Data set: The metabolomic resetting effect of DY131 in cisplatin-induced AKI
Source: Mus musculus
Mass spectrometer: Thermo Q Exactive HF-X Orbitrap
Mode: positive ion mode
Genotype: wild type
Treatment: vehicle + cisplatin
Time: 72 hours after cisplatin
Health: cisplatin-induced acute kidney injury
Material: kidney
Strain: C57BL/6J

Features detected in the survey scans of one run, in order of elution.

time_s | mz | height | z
300 | 271.1 | 1.2e5 | -
301 | 172.1 | 1.8e5 | -
301 | 250.1 | 1.7e5 | -
301 | 144.1 | 1.4e5 | -
301 | 266.1 | 1.1e5 | -
301 | 158.1 | 8.7e4 | -
302 | 183.1 | 3.4e5 | -
302 | 228.1 | 3.2e5 | -
302 | 177.1 | 6.6e4 | -
302 | 536.2 | 2.6e4 | -
303 | 307.0 | 1.8e5 | -
303 | 189.1 | 1.7e5 | -
303 | 239.1 | 9.6e4 | -
303 | 298.1 | 9.1e4 | -
303 | 256.3 | 7.0e4 | -
303 | 126.1 | 5.8e4 | -
303 | 419.3 | 3.1e4 | -
303 | 82.1 | 2.7e4 | -
304 | 200.1 | 1.3e5 | -
304 | 115.1 | 5.5e4 | -
304 | 380.1 | 3.2e4 | -
305 | 234.1 | 2.4e5 | -
305 | 237.1 | 1.4e5 | -
305 | 361.1 | 1.2e5 | -
305 | 185.0 | 1.1e5 | -
305 | 256.1 | 9.8e4 | -
305 | 339.0 | 8.9e4 | -
305 | 146.1 | 7.7e4 | -
305 | 323.0 | 6.0e4 | -
305 | 200.0 | 5.6e4 | -
305 | 194.1 | 5.4e4 | -
305 | 139.1 | 4.3e4 | -
306 | 139.0 | 1.7e5 | -
306 | 241.0 | 1.5e5 | -
306 | 202.1 | 1.3e5 | -
306 | 180.1 | 8.6e4 | -
306 | 201.0 | 7.6e4 | -
306 | 245.1 | 5.1e4 | -
306 | 298.0 | 5.1e4 | -
306 | 341.2 | 4.2e4 | -
